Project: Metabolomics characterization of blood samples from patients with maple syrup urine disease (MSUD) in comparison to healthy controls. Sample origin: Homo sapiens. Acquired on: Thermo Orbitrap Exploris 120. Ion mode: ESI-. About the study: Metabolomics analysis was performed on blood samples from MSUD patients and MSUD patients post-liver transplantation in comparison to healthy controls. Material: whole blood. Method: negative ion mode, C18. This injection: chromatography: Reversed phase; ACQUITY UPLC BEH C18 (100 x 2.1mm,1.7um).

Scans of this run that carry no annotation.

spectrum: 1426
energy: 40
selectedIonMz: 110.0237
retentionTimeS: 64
peak_mz: [78.958, 82.029, 110.024]
int: [20, 16, 100]

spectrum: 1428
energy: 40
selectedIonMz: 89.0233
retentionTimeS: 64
peak_mz: [71.013, 87.008, 89.023]
int: [3, 2, 100]

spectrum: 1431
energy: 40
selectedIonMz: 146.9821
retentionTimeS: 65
peak_mz: [89.023, 103.058, 120.954]
int: [100, 14, 15]

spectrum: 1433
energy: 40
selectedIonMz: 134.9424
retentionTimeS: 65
peak_mz: [78.958, 92.024, 93.028, 96.968, 99.924]
int: [14, 100, 5, 8, 11]

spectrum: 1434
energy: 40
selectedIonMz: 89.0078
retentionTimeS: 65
peak_mz: [71.013, 87.008]
int: [100, 88]

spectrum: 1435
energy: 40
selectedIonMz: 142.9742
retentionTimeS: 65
peak_mz: [58.897, 114.920, 115.979]
int: [52, 100, 52]

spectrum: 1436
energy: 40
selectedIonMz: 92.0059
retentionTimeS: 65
peak_mz: [66.908]
int: [100]

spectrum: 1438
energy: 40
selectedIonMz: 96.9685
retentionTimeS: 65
peak_mz: [78.958, 96.969]
int: [100, 16]

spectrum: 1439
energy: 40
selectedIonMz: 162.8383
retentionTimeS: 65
peak_mz: [78.958, 89.024, 96.969, 119.048, 147.044, 162.838]
int: [5, 6, 9, 2, 1, 100]

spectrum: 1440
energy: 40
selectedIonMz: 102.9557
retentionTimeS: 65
peak_mz: [57.034, 72.008, 74.024]
int: [29, 73, 100]

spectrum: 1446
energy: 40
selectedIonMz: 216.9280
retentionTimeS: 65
peak_mz: [78.958, 88.039, 89.024, 96.921, 96.969, 168.042, 187.071, 198.918]
int: [66, 7, 5, 5, 100, 12, 5, 16]

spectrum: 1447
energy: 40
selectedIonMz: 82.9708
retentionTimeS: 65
peak_mz: [51.639, 54.596, 55.551, 63.222, 63.812, 65.647, 66.199, 66.421, 67.968, 71.102, 71.531, 72.761, 72.811, 74.315, 74.754, 75.048, 77.169, 80.132]
int: [83, 67, 82, 70, 64, 63, 100, 72, 66, 86, 70, 65, 72, 78, 82, 67, 82, 78]

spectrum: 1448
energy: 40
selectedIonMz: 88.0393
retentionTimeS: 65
peak_mz: [71.013, 84.916, 88.039]
int: [77, 9, 100]

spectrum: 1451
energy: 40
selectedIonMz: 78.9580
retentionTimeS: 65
peak_mz: [78.918, 78.958]
int: [1, 100]

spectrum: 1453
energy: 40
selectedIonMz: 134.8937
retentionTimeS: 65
peak_mz: [65.013, 78.958, 92.024, 96.968, 99.925, 134.894]
int: [2, 4, 39, 3, 4, 100]

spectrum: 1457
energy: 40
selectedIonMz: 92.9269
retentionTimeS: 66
peak_mz: [50.906, 92.927]
int: [2, 100]

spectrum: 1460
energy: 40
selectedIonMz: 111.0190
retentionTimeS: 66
peak_mz: [78.958, 104.488, 111.019]
int: [19, 9, 100]

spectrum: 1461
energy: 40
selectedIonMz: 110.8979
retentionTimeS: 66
peak_mz: [78.958, 110.898]
int: [74, 100]

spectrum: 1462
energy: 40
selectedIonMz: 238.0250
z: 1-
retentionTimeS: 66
peak_mz: [78.958, 110.024, 119.049, 128.035, 163.041, 180.066, 181.070, 202.048, 238.024]
int: [7, 42, 12, 5, 24, 100, 7, 5, 32]

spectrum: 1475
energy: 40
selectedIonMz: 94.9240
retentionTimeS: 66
peak_mz: [78.958]
int: [100]

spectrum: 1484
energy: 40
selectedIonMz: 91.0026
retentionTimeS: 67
peak_mz: [91.028]
int: [100]

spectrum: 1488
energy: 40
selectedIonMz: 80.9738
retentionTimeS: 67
peak_mz: [80.916, 80.963]
int: [100, 84]

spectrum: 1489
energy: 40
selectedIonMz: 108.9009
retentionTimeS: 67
peak_mz: [78.958, 108.901]
int: [66, 100]

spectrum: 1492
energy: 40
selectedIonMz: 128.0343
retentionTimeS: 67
peak_mz: [88.039, 128.034]
int: [100, 61]

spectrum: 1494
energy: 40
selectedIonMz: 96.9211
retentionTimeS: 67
peak_mz: [78.958]
int: [100]

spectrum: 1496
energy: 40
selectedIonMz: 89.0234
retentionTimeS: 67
peak_mz: [71.013, 87.008, 89.023]
int: [3, 2, 100]

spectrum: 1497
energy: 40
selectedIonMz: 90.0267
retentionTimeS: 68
peak_mz: [88.566, 90.027]
int: [6, 100]

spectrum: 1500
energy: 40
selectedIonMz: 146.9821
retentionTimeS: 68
peak_mz: [89.023, 120.953, 144.953]
int: [100, 22, 9]

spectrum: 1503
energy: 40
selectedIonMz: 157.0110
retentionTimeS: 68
peak_mz: [78.958, 89.023, 96.969, 98.972, 102.987, 114.987, 125.872, 128.899, 129.004, 130.982, 138.914]
int: [57, 78, 100, 4, 6, 4, 9, 8, 6, 15, 18]

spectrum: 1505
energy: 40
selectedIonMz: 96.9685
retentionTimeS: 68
peak_mz: [78.958, 96.969]
int: [100, 15]
